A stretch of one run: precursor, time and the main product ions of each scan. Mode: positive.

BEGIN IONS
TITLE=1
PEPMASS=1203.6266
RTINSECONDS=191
1203.626 100
1018.513 12
610.293 10
1019.512 10
517.752 9
402.190 8
334.172 8
903.380 8
438.254 7
518.735 7
1020.542 6
559.282 6
1201.603 6
436.245 6
519.276 6
1186.655 6
1185.594 5
1165.662 5
END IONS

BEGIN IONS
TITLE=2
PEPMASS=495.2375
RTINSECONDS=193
244.015 100
242.017 91
184.133 64
181.133 56
482.243 47
156.138 46
186.148 27
481.241 22
129.103 18
281.181 16
243.019 15
420.261 15
152.140 15
209.129 14
387.105 13
495.241 12
445.714 12
422.700 12
END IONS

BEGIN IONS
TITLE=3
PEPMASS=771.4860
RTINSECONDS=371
771.485 100
750.525 12
767.521 9
END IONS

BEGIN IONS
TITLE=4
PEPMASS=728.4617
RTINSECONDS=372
728.464 100
724.516 32
371.211 19
641.363 19
463.258 18
631.014 17
601.303 14
END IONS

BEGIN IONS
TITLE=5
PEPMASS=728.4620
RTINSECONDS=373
728.461 100
137.097 9
394.902 7
725.513 7
707.467 5
END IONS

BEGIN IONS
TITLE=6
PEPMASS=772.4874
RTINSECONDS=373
772.489 100
319.128 8
770.981 5
END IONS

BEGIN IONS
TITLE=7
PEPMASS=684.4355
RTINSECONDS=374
684.437 100
199.095 10
141.056 9
681.487 8
215.087 7
183.093 7
598.320 6
END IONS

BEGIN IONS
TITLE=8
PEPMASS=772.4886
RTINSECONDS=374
772.488 100
133.078 11
148.076 10
768.530 9
685.387 7
END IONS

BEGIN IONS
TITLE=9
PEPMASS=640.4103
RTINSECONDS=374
640.408 100
287.146 13
259.111 11
262.102 11
553.299 10
513.266 9
303.149 8
END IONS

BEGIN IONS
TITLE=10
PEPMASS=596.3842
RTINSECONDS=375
596.384 100
509.271 26
384.106 11
469.242 11
510.273 8
581.363 7
END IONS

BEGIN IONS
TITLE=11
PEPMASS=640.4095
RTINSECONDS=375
640.411 100
283.158 9
243.117 7
554.301 7
287.152 7
304.098 7
553.300 6
637.323 6
184.100 4
513.234 4
271.157 3
END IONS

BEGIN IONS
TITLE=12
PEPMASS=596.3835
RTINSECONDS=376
596.384 100
347.167 10
139.072 8
592.680 8
375.204 7
141.002 6
186.081 6
127.036 6
243.112 6
469.238 6
510.271 6
509.267 5
216.093 5
200.099 5
331.168 5
111.039 4
594.804 4
259.112 4
END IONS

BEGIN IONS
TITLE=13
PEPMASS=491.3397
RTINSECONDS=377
301.168 100
283.156 36
491.340 32
302.169 25
265.147 22
301.130 14
303.172 9
321.191 9
284.164 9
244.037 8
266.152 6
249.168 6
285.163 5
END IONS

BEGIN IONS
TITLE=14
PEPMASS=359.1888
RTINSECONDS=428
177.126 100
137.058 22
178.129 21
193.122 13
194.127 9
357.158 8
119.084 7
281.150 7
151.077 7
137.094 7
138.067 7
147.119 6
149.136 6
137.133 5
161.096 5
357.241 5
91.056 5
133.102 5
END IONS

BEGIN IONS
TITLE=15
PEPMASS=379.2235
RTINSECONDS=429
379.222 100
317.178 9
377.237 8
304.178 8
364.215 7
377.281 6
324.156 5
END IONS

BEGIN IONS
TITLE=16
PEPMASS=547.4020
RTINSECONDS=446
329.198 100
311.188 94
293.178 27
547.405 22
330.202 21
312.191 11
294.180 10
277.196 7
433.243 7
237.220 7
481.291 7
311.129 6
514.301 6
331.203 6
218.096 6
420.217 5
432.228 5
478.245 5
END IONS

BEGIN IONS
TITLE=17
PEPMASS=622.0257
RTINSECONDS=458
451.214 100
538.258 83
521.254 77
565.245 73
493.257 72
466.231 52
503.242 46
452.217 41
523.240 31
407.228 28
465.231 27
537.248 27
622.030 25
509.216 25
492.213 24
491.207 23
477.262 22
421.229 22
END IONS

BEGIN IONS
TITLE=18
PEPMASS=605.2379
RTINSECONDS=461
605.238 100
500.216 48
603.226 45
501.223 35
499.213 27
529.222 23
530.227 21
502.232 18
498.205 15
522.227 14
485.201 13
528.210 11
483.219 10
490.241 10
518.216 10
545.216 10
475.219 10
603.414 10
END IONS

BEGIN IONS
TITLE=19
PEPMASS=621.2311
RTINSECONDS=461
538.255 100
523.229 88
565.236 61
621.237 59
474.230 49
521.252 48
491.205 44
509.227 38
465.228 35
493.265 34
492.210 30
494.260 29
449.275 28
451.214 28
548.228 27
466.240 24
420.234 23
475.239 23
END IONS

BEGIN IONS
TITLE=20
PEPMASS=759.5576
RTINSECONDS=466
759.558 100
195.139 7
209.140 6
501.282 6
216.921 6
266.986 6
369.299 6
277.239 6
594.267 6
274.144 5
184.072 4
END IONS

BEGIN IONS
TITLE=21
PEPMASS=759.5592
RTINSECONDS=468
759.560 100
248.139 3
234.190 3
199.176 2
END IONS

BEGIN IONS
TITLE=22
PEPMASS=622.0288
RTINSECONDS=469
559.231 100
551.264 84
477.225 82
503.245 81
550.255 79
531.238 73
476.218 64
521.257 61
560.236 54
532.243 46
533.253 46
485.232 44
515.241 43
505.242 43
577.246 40
516.242 40
622.027 39
523.239 39
END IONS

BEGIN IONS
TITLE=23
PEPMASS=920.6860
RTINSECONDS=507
789.987 100
677.977 67
232.136 61
235.102 52
278.214 52
END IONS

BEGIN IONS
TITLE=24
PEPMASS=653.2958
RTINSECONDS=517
653.299 100
565.243 98
566.248 66
465.222 30
480.256 18
522.262 17
521.257 12
481.256 11
568.248 11
580.273 11
651.273 11
503.241 11
466.231 10
479.241 10
547.230 10
567.242 9
243.285 8
504.247 8
END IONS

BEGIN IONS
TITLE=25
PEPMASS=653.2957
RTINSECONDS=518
653.296 100
565.243 90
566.246 60
465.225 44
504.244 16
466.234 13
133.085 12
521.254 12
481.253 11
480.247 10
129.111 9
581.266 9
581.308 9
549.196 9
537.261 8
567.248 7
580.265 7
121.066 7
END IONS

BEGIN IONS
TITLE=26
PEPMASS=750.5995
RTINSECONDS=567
413.266 100
301.140 18
189.015 13
414.271 13
748.557 9
360.326 8
454.289 7
575.492 6
171.005 5
302.161 4
576.498 4
END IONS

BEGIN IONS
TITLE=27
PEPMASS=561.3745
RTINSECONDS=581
435.256 100
535.294 57
447.213 48
461.233 37
534.263 35
507.279 34
436.251 32
433.209 31
434.241 28
536.283 26
448.216 25
448.275 24
532.251 24
436.218 24
462.243 22
559.368 20
507.228 18
473.237 15
END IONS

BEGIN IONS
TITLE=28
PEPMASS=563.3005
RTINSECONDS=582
563.301 100
535.295 16
435.252 15
447.214 12
461.232 6
448.222 6
536.276 6
433.205 6
534.266 5
436.259 5
508.274 5
434.244 4
421.235 4
536.315 4
561.291 4
419.223 3
507.273 3
506.227 3
END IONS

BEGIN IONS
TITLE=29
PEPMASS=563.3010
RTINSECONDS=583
563.300 100
535.303 31
435.252 17
536.305 15
447.219 13
507.272 10
461.232 9
534.265 8
433.201 8
506.262 6
434.242 6
548.284 6
436.254 5
537.316 5
448.213 5
532.241 5
536.266 5
462.236 5
END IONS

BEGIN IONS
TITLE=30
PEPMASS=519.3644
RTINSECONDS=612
519.362 100
407.234 7
END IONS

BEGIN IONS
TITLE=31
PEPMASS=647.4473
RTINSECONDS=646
647.447 100
535.320 34
536.319 18
213.077 13
537.335 11
423.196 10
185.078 9
455.334 8
405.178 8
179.076 7
229.066 6
424.204 6
456.352 6
167.072 5
286.140 5
592.393 5
538.333 5
139.074 4
END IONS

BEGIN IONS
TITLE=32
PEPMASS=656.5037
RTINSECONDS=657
225.075 100
467.333 45
355.213 42
207.065 32
179.071 31
264.122 24
243.084 23
189.052 19
432.236 16
197.081 16
545.359 15
579.464 14
151.076 14
161.060 13
468.338 12
546.377 12
133.062 12
282.129 11
END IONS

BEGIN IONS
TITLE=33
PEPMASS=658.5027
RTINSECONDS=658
225.075 100
658.500 54
207.064 27
161.060 23
179.069 22
467.338 21
189.054 21
489.319 19
546.379 18
355.211 16
243.085 15
377.193 15
226.079 14
601.446 12
133.064 11
549.335 11
656.486 11
579.464 9
END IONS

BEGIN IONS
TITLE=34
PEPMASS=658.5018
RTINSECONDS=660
225.077 100
658.502 96
546.376 46
207.065 33
467.338 28
355.212 26
489.319 23
179.072 22
161.058 19
243.087 16
434.251 15
226.078 14
601.450 13
547.377 11
197.080 10
416.236 10
377.196 10
189.054 9
END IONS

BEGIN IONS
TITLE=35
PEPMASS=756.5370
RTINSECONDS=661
756.536 100
320.150 45
696.514 22
472.263 19
697.518 19
274.140 17
501.316 16
584.388 14
302.138 14
698.515 12
304.143 9
416.020 9
645.424 9
246.151 9
303.137 9
429.083 9
228.136 8
644.406 8
END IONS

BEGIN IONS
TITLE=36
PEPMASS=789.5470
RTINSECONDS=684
789.549 100
235.100 33
787.584 32
297.094 26
279.085 23
677.422 21
786.577 18
207.101 17
729.530 15
618.408 14
565.302 10
617.401 10
298.099 9
730.533 9
638.776 9
673.463 8
151.113 8
674.458 8
END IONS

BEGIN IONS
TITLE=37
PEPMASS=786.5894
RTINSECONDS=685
279.086 100
353.159 83
786.579 77
677.425 76
297.097 72
235.095 71
207.100 52
617.398 46
678.427 38
675.472 36
729.531 36
596.429 34
280.099 30
595.409 27
674.456 26
251.089 25
730.508 25
209.103 25
END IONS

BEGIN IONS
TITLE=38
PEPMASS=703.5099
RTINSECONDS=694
703.508 100
591.388 50
479.261 12
592.395 9
207.065 7
254.070 6
322.160 6
235.059 5
593.391 5
335.214 5
179.091 4
136.082 4
272.083 4
181.046 4
349.124 4
304.151 3
328.139 3
305.148 3
END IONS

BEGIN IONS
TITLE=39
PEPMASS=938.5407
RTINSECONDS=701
601.229 100
602.231 57
603.228 25
938.542 22
555.185 18
556.190 6
661.245 5
629.227 5
525.211 5
527.182 5
879.521 5
660.262 5
526.200 4
604.241 4
557.182 4
574.225 4
935.594 4
936.594 4
END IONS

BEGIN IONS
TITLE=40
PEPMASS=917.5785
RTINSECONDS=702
917.579 100
579.260 71
639.280 47
580.263 46
565.243 42
607.254 33
640.283 29
503.244 28
552.270 28
608.259 20
566.248 17
606.245 16
521.253 16
885.549 13
480.246 12
504.243 11
547.231 11
553.276 11
END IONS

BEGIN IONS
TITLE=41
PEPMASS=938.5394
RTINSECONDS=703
601.228 100
602.232 43
938.544 32
603.226 27
555.188 19
556.188 12
604.231 9
525.215 9
526.216 9
629.219 8
524.210 7
630.227 7
557.186 6
543.214 6
602.143 5
935.586 5
660.244 5
544.248 4
END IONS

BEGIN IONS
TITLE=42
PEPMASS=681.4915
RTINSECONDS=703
663.452 100
551.325 58
495.265 51
664.453 50
607.389 36
552.327 30
496.267 21
608.392 16
609.392 9
553.329 8
665.453 7
439.202 7
497.269 4
203.126 3
552.262 3
319.209 3
440.207 3
495.193 3
END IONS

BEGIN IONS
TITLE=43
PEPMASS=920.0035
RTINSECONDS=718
920.000 100
506.511 31
578.567 30
563.533 30
477.494 25
518.481 23
491.479 22
918.070 21
579.547 18
504.493 17
535.524 16
549.511 16
505.504 15
607.549 15
604.561 14
622.585 14
651.592 13
639.589 13
END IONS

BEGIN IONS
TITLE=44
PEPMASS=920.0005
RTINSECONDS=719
920.005 100
563.537 44
477.497 32
506.506 31
901.992 23
622.577 22
609.559 22
918.076 22
578.564 21
536.493 21
518.482 21
519.521 19
564.538 19
504.487 18
535.523 17
591.543 17
551.532 17
478.498 17
END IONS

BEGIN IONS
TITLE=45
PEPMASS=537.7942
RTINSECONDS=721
537.795 100
535.529 15
273.143 15
END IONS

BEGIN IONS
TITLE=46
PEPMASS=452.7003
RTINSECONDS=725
452.700 100
452.760 6
452.815 5
451.483 4
END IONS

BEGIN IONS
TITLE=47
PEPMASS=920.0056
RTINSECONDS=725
920.005 100
591.545 98
592.549 56
551.531 49
918.022 30
552.536 28
559.503 22
639.588 20
659.610 20
504.502 19
531.496 17
532.493 17
553.542 15
678.634 15
485.453 15
503.491 14
660.612 13
579.536 13
END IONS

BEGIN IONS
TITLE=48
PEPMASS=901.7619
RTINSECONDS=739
901.760 100
591.398 65
559.369 43
531.364 42
883.746 32
607.398 29
884.747 27
824.719 26
592.404 25
625.421 22
823.714 22
560.362 20
851.720 20
886.769 19
626.420 15
513.345 15
885.768 15
460.337 14
END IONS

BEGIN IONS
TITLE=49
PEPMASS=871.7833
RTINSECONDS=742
593.419 100
871.785 57
594.420 39
533.384 38
592.410 33
534.384 21
595.419 13
535.389 6
592.495 4
215.196 3
460.336 3
459.322 3
533.530 3
665.095 3
175.176 3
594.335 2
533.463 2
593.550 2
END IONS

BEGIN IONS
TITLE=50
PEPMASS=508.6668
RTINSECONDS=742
508.666 100
256.323 20
95.116 5
277.259 5
321.283 5
END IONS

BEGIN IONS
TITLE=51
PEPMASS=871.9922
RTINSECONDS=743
593.560 100
871.991 75
533.508 59
592.552 50
594.561 36
534.514 26
595.560 8
535.520 7
459.438 6
565.542 5
592.465 4
560.504 4
460.454 3
595.469 3
593.848 3
474.468 3
593.696 3
115.129 2
END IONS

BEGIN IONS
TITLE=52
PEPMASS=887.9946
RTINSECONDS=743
609.563 100
887.994 75
591.544 71
593.526 46
610.569 43
549.511 36
550.521 25
592.551 19
608.559 19
531.491 18
533.474 16
871.962 12
559.500 10
383.100 10
561.481 9
612.547 9
548.498 9
503.481 8
END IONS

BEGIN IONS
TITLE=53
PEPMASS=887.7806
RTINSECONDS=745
609.412 100
887.783 96
591.402 52
610.421 47
592.403 38
549.376 36
608.408 35
593.375 34
533.344 24
531.369 18
548.373 17
550.384 15
869.761 15
577.379 11
594.414 11
611.389 11
559.370 11
486.358 10
END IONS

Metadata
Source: Alcyonacea (coral)
Instrument: maXis 4G
Preparation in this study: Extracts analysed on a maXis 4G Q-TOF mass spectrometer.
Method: maXis 4G, LC-MS/MS
Material: coral extract
Project: SIO coral
Keywords: coral
Repository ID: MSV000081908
